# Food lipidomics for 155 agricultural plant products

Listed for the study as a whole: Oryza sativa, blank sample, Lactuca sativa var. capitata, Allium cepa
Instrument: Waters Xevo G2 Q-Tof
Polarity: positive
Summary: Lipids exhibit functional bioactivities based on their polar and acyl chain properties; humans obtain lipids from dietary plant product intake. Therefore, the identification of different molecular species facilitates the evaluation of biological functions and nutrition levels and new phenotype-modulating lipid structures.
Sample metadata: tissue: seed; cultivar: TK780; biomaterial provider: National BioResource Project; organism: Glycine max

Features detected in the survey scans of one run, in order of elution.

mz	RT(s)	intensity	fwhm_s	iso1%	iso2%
267.1592	336	6.5e2	31	-	-
971.7889	338	1.7e3	7	-	-
892.6818	338	1.7e3	11	-	-
188.9580	338	1.6e3	138	-	-
190.9577	338	1.3e3	90	-	-
1056.8464	338	1.0e3	23	-	-
427.3763	340	1.4e3	58	-	-
897.7604	340	8.0e2	8	-	-
926.9709	340	6.8e2	12	-	-
953.7113	340	6.2e2	15	-	-
957.7743	340	5.7e2	12	-	-
1024.7322	342	2.3e3	13	-	-
888.7242	342	1.7e3	19	59	-
987.8118	342	1.1e3	13	-	-
780.5462	342	8.3e2	31	-	-
830.6525	342	8.0e2	10	-	-
1013.7884	342	7.5e2	12	-	-
1024.7813	342	6.6e2	25	-	-
211.0947	342	6.0e2	29	-	-
279.1597	344	2.2e3	129	-	-
953.7659	344	1.2e3	17	-	-
690.4994	344	1.1e3	15	-	-
1014.7834	344	9.2e2	16	65	-
982.7738	346	1.3e3	22	-	-
1038.7696	346	9.4e2	14	-	-
269.2466	346	7.9e2	15	-	-
1042.8226	348	1.9e3	17	-	-
171.1468	348	1.1e3	17	-	-
1040.7712	348	5.7e2	24	-	-
790.6591	350	2.4e3	11	-	-
828.6750	350	2.2e3	21	-	-
829.6681	350	1.7e3	15	-	-
879.7387	350	1.0e3	17	-	-
936.7897	350	8.5e2	13	-	-
850.7180	350	6.2e2	22	-	-
885.7306	352	1.6e3	13	-	-
828.6649	352	1.5e3	11	-	-
952.7576	352	1.5e3	15	-	-
1016.8080	352	1.3e3	25	-	-
858.6933	352	1.2e3	15	-	-
916.7681	352	9.7e2	17	-	-
1015.8226	352	9.2e2	27	-	-
1002.8010	352	8.9e2	19	-	-
1001.7286	352	8.1e2	15	-	-
952.7070	352	7.7e2	17	-	-
860.6157	352	6.7e2	17	-	-
1044.8424	355	2.3e3	8	-	-
1058.8457	355	1.2e3	13	-	-
981.7445	355	1.0e3	15	-	-
929.0632	355	7.6e2	15	-	-
902.5197	355	7.5e2	19	-	-
961.7973	355	7.1e2	27	-	-
1044.8294	357	2.5e3	17	-	-
929.9090	357	1.3e3	17	-	-
716.5166	357	8.8e2	19	-	-
213.1145	357	6.3e2	19	-	-
957.8000	359	1.6e3	36	-	-
868.6767	359	1.6e3	13	-	-
1001.7929	359	9.2e2	15	-	-
783.5806	359	6.3e2	23	-	-
420.3187	361	1.1e3	86	-	-
399.3414	361	1.0e3	23	-	-
990.7953	361	8.6e2	8	-	-
193.1393	361	7.1e2	34	-	-
859.6199	361	7.1e2	19	-	-
867.7051	363	2.4e3	17	-	-
941.7209	363	2.0e3	15	-	-
936.7428	363	1.5e3	19	-	-
962.7917	363	1.3e3	11	-	-
1018.8181	363	1.3e3	27	-	-
891.7290	363	6.0e2	11	-	-
169.0866	365	1.1e3	64	-	-
1018.8332	365	8.4e2	19	-	-
691.5065	365	7.2e2	35	-	-
183.1048	367	1.4e3	15	-	-
684.6435	367	1.2e3	6	-	-
923.7550	367	1.2e3	19	-	-
962.8205	367	1.0e3	17	-	-
925.7896	367	6.3e2	13	-	-
1021.8436	369	9.1e2	15	-	-
792.6775	369	6.6e2	17	-	-
966.7460	371	2.2e3	25	-	-
724.6220	371	9.9e2	23	-	-
716.5310	371	6.9e2	8	-	-
905.6113	371	6.8e2	27	-	-
930.5410	373	1.6e3	31	-	-
953.7251	373	1.5e3	10	-	-
931.5603	373	1.0e3	12	-	-
1020.8163	373	9.2e2	8	-	-
229.1461	373	6.4e2	17	-	-
931.9094	373	6.3e2	10	-	-
1003.7690	375	2.2e3	8	-	-
1046.8541	375	2.2e3	11	-	-
958.7907	375	2.1e3	27	-	-
1001.8076	375	1.8e3	19	-	-
690.5093	375	1.5e3	27	-	-
666.6109	375	1.4e3	8	-	-
958.8193	375	1.3e3	13	-	-
906.6085	377	1.1e3	13	-	-
183.1009	377	9.5e2	22	-	-
197.1175	377	5.7e2	42	-	-
889.6908	382	1.0e3	17	-	-
991.8383	382	9.8e2	17	-	-
1016.8154	382	9.5e2	19	-	-
900.7350	382	8.8e2	21	-	-
921.7796	384	2.2e3	14	-	-
911.9038	384	1.5e3	8	-	-
894.7400	384	1.2e3	19	-	-
893.7466	384	1.1e3	9	-	-
139.0754	384	8.2e2	10	-	-
183.1060	384	6.4e2	20	-	-
1026.8221	386	2.4e3	15	100	-
921.7536	386	1.3e3	21	-	-
251.1834	386	1.2e3	52	-	-
836.7259	386	1.0e3	8	-	-
371.3131	386	9.7e2	59	-	-
961.8136	386	7.6e2	37	-	-
1040.8344	386	7.4e2	18	-	-
205.0890	386	7.3e2	31	-	-
985.8079	386	6.4e2	12	-	-
712.4823	386	5.7e2	20	-	-
842.6549	388	1.5e3	8	-	-
714.5048	388	1.5e3	20	-	-
167.1080	388	8.9e2	41	-	-
911.9607	388	8.5e2	10	-	-
968.7416	388	6.9e2	14	-	-
195.1188	388	5.8e2	15	-	-
863.6744	390	1.9e3	8	-	-
944.7978	390	1.8e3	18	-	-
228.1963	390	1.6e3	72	-	-
984.7875	390	1.3e3	17	-	-
123.0812	390	8.2e2	33	-	-
129.1010	392	9.2e2	14	-	-
399.3432	392	7.5e2	14	-	-
171.1015	392	6.7e2	31	-	-
858.6116	392	6.7e2	27	-	-
1004.8382	392	6.1e2	10	-	-
193.1454	394	8.3e2	22	-	-
998.8147	394	6.0e2	15	-	-
863.7364	394	5.9e2	12	-	-
691.5244	394	5.9e2	16	-	-
922.7506	396	1.8e3	10	-	-
939.7600	396	1.7e3	20	-	-
913.4916	396	8.1e2	14	-	-
427.3813	396	7.8e2	8	-	-
255.1623	396	7.3e2	10	-	-
1024.8108	398	2.2e3	8	57	-
912.9025	398	2.1e3	12	-	-
912.5504	398	2.0e3	14	-	-
886.5787	398	9.7e2	18	-	-
155.1056	398	7.8e2	20	-	-
992.8284	398	7.6e2	47	-	-
913.3736	398	6.9e2	8	-	-
881.7534	400	2.4e3	12	-	-
1042.8589	400	2.1e3	8	-	-
848.7239	400	1.8e3	12	-	-
913.1284	400	1.4e3	12	-	-
1002.8171	400	1.3e3	26	-	-
1003.6301	400	9.0e2	11	-	-
967.8144	400	6.8e2	22	-	-
968.8036	402	1.4e3	16	68	-
913.9259	402	1.1e3	18	-	-
915.0544	402	9.9e2	10	-	-
993.8092	402	9.0e2	12	-	-
1012.8105	402	7.5e2	12	-	-
913.4118	402	6.9e2	14	-	-
893.7074	404	1.5e3	12	-	-
190.9596	404	1.4e3	27	-	-
948.7820	404	6.3e2	20	-	-
959.8088	406	2.2e3	28	-	-
279.1596	406	2.1e3	31	-	-
986.7955	406	1.0e3	20	-	-
1002.7982	408	1.8e3	18	-	-
914.9531	408	9.9e2	20	-	-
1044.8543	408	9.4e2	8	-	-
420.3147	408	6.3e2	16	-	-
970.8113	410	1.1e3	18	-	-
872.7094	410	8.8e2	20	-	-
213.1124	410	7.3e2	28	-	-
871.7411	412	2.2e3	12	-	-
1030.8514	412	1.3e3	25	100	-
1004.8261	412	1.1e3	17	-	-
1004.8669	412	9.3e2	19	-	-
967.8208	412	7.9e2	17	-	-
716.5127	412	7.9e2	47	-	-
966.8146	412	7.1e2	16	-	-
915.5870	414	1.3e3	14	-	-
915.0119	414	1.3e3	14	-	-
873.7174	416	1.6e3	21	-	-
882.7519	416	1.6e3	15	-	-
966.7905	416	1.6e3	13	-	-
981.8068	416	1.5e3	14	-	-
597.4874	416	1.4e3	11	31	-
994.8052	416	1.1e3	11	-	-
989.7914	416	7.1e2	15	-	-
965.7623	416	6.7e2	10	-	-
981.7817	418	1.6e3	14	-	-
1031.8782	418	1.3e3	8	-	-
834.7131	418	1.0e3	11	-	-
690.4852	420	9.8e2	15	-	-
971.8345	420	6.8e2	12	-	-
123.0835	420	5.9e2	11	-	-
873.7568	424	2.5e3	9	-	-
427.3819	424	1.6e3	13	-	-
938.7236	424	1.5e3	9	-	-
974.8095	424	1.0e3	13	-	-
183.1053	424	7.4e2	11	-	-
660.6330	426	1.7e3	7	-	-
227.1288	426	1.1e3	19	-	-
1006.8584	426	9.7e2	36	-	-
195.1202	426	6.5e2	11	-	-
870.7166	427	2.3e3	11	-	-
1002.8301	427	2.0e3	13	58	-
812.6735	427	7.5e2	7	-	-
1016.8434	429	1.8e3	15	59	-
599.5001	429	1.2e3	10	-	-
1020.8711	429	7.2e2	10	-	-
917.0210	429	7.2e2	23	-	-
996.8162	429	6.3e2	54	-	-
904.7000	431	1.8e3	10	-	-
1043.8685	431	1.3e3	12	-	-
914.9786	431	1.3e3	27	-	-
969.8359	431	1.3e3	15	-	-
886.5624	431	1.2e3	9	74	-
967.7894	431	7.0e2	13	-	-
444.4069	431	5.8e2	35	-	-
1029.8654	433	2.2e3	12	-	-
969.8183	433	2.1e3	15	-	-
913.0905	433	1.6e3	8	-	-
914.1617	433	1.5e3	8	-	-
991.8190	433	8.9e2	14	-	-
1000.8410	433	7.6e2	15	-	-
997.8093	433	6.7e2	10	-	-
878.7562	435	1.5e3	12	-	-
912.4565	435	1.4e3	14	-	-
914.9070	435	1.2e3	10	-	-
983.8233	435	1.1e3	17	-	-
673.5876	435	7.7e2	6	-	-
166.9559	435	5.7e2	12	-	-
714.5057	437	1.5e3	63	-	-
936.8406	437	1.2e3	10	-	-
904.8179	439	1.6e3	14	-	-
1032.8701	439	1.1e3	31	-	-
309.2282	439	7.8e2	22	-	-
185.1166	439	6.5e2	22	-	-
195.1273	439	6.4e2	22	-	-
183.1014	439	6.3e2	18	-	-
392.2867	441	1.7e3	74	-	-
963.8444	441	1.2e3	8	-	-
1034.8915	441	1.1e3	8	-	-
981.8183	441	1.0e3	25	-	-
227.1260	441	8.3e2	12	-	-
968.7877	441	7.1e2	14	-	-
911.6808	443	2.3e3	20	-	-
960.8379	443	2.2e3	21	-	-
905.7474	443	1.2e3	16	-	-
129.1022	443	8.3e2	55	-	-
768.6581	443	7.6e2	12	-	-
910.6940	445	2.2e3	14	-	-
1004.8478	445	2.1e3	11	-	-
871.7416	445	1.4e3	12	-	-
171.1493	445	1.3e3	25	-	-
972.8333	447	1.8e3	13	-	-
990.8324	447	1.2e3	19	-	-
945.7329	447	8.6e2	16	-	-
881.7041	447	7.4e2	15	-	-
1030.8715	449	2.2e3	13	-	-
924.7700	449	1.6e3	20	52	-
914.4592	449	6.7e2	11	-	-
857.7569	451	2.2e3	15	54	-
1044.8789	451	1.5e3	13	59	-
1031.8613	451	1.4e3	15	-	-
449.3425	451	6.1e2	12	-	-
170.1273	453	2.1e3	39	-	-
962.8404	453	1.6e3	8	70	-
985.8067	453	1.2e3	15	-	-
279.1616	453	1.2e3	8	-	-
149.9315	456	1.7e3	23	-	-
916.9488	456	1.1e3	23	-	-
877.7863	456	1.1e3	15	-	-
1002.8517	456	8.7e2	23	-	-
916.5360	456	6.7e2	17	-	-
151.0956	456	6.5e2	37	-	-
983.8340	458	2.5e3	9	-	-
908.8022	458	9.3e2	7	-	-
399.3414	458	9.0e2	11	-	-
978.8346	458	6.3e2	29	-	-
193.1497	458	6.0e2	21	-	-
875.7254	460	1.6e3	13	-	-
976.8006	462	1.3e3	6	42	-
818.7022	462	7.9e2	19	-	-
1015.8598	464	1.2e3	15	-	-
991.8485	464	1.1e3	10	-	-
716.5101	464	8.0e2	17	-	-
956.8312	464	6.1e2	13	-	-
188.9563	466	1.7e3	25	-	-
961.8536	466	1.5e3	8	-	-
1010.8637	466	9.3e2	13	-	-
1020.8643	466	8.0e2	15	-	-
399.3469	466	7.5e2	10	-	-
691.5009	466	5.9e2	8	-	-
885.7828	468	1.3e3	15	-	-
930.8104	470	2.1e3	11	-	-
190.9578	470	1.2e3	67	-	-
937.6921	470	7.8e2	19	-	-
984.8287	473	2.5e3	9	-	-
950.7677	473	9.8e2	25	-	-
954.8202	473	9.0e2	20	-	-
1038.6289	475	1.3e3	11	-	-
877.6576	477	2.4e3	11	-	-
1005.8129	477	6.6e2	17	-	-
1036.6444	479	6.3e2	8	-	-
831.7249	481	2.3e3	15	31	-
901.7199	481	1.7e3	10	-	-
996.8600	481	1.1e3	13	-	-
860.7530	483	1.8e3	9	-	-
975.8584	485	2.3e3	19	34	-
933.8258	485	2.3e3	15	76	-
935.6085	485	1.4e3	13	-	-
926.8085	490	1.7e3	15	-	-
958.8145	490	7.6e2	19	-	-
880.6181	494	2.5e3	13	-	-
599.5071	494	2.3e3	8	-	-
1040.6389	494	1.9e3	11	-	-
879.6647	494	1.4e3	11	-	-
938.6722	494	1.1e3	11	-	-
880.4504	494	9.0e2	15	-	-
894.6186	494	7.9e2	13	-	-
1008.8289	496	8.2e2	15	-	-
998.8504	498	2.1e3	11	-	-
834.7517	498	2.0e3	11	-	-
953.8204	498	1.5e3	17	-	-
950.8587	501	1.4e3	9	-	-
190.9592	501	1.2e3	15	-	-
149.9310	501	1.2e3	15	-	-
903.7474	501	8.3e2	11	-	-
901.6960	503	1.8e3	19	-	-
950.8017	503	7.9e2	11	-	-
893.7007	505	2.4e3	8	-	-
973.8219	505	1.4e3	8	-	-
951.8103	505	1.2e3	17	-	-
960.8225	509	1.2e3	13	-	-
882.4833	514	1.7e3	11	-	-
1000.8923	514	1.1e3	9	-	-
1040.6643	514	7.7e2	11	-	-
970.8254	518	1.6e3	15	-	-
998.8231	518	9.2e2	9	-	-
894.7497	520	2.1e3	13	-	-
983.8467	520	1.1e3	13	-	-
974.8367	520	9.4e2	24	-	-
870.7490	522	1.9e3	17	-	-
887.6062	522	1.3e3	8	-	-
975.8549	522	1.2e3	8	-	-
1002.9006	522	6.1e2	13	-	-
171.1495	522	5.8e2	34	-	-
850.2919	526	1.9e3	9	-	-
940.6411	526	1.6e3	7	-	-
976.8797	526	1.1e3	30	-	-
945.8094	531	2.3e3	6	-	-
998.8615	533	1.4e3	11	-	-
857.7804	533	6.7e2	13	-	-
603.5320	535	1.7e3	8	-	-
998.8930	535	9.3e2	24	-	-
1012.8704	535	6.4e2	17	-	-
899.6667	537	1.9e3	11	-	-
985.8470	537	9.3e2	26	-	-
988.8689	539	1.8e3	19	-	-
1042.6783	539	8.6e2	11	-	-
948.8510	542	1.8e3	11	79	-
170.1297	542	1.7e3	17	-	-
974.8179	542	9.3e2	11	-	-
921.7261	544	2.3e3	13	-	-
894.7515	544	1.7e3	19	59	-
190.9590	544	1.0e3	39	-	-
690.5039	544	6.3e2	13	-	-
954.8451	546	1.6e3	8	-	-
894.7749	546	1.5e3	17	-	-
419.3221	546	1.4e3	13	-	-
251.1842	546	1.0e3	19	-	-
228.1952	546	9.6e2	23	-	-
149.0228	546	7.7e2	11	-	-
690.6152	548	1.2e3	6	-	-
922.8246	548	9.0e2	15	-	-
1000.8849	550	1.8e3	13	-	-
879.6638	550	1.8e3	13	-	-
994.8769	550	1.1e3	13	-	-
965.8431	550	5.9e2	11	-	-
882.7633	552	1.8e3	13	-	-
1000.8705	552	1.3e3	10	-	-
1007.8881	554	1.5e3	19	-	-
960.8498	554	9.8e2	19	-	-
903.2826	556	2.0e3	15	-	-
990.8720	556	1.1e3	11	80	-
188.9562	558	1.1e3	34	-	-
1046.6956	558	1.0e3	13	-	-
1019.9117	561	2.3e3	15	58	-
974.8573	561	1.8e3	19	-	-
902.0526	561	1.5e3	11	-	-
1034.9196	561	9.9e2	8	-	-
986.8760	561	8.7e2	19	-	-
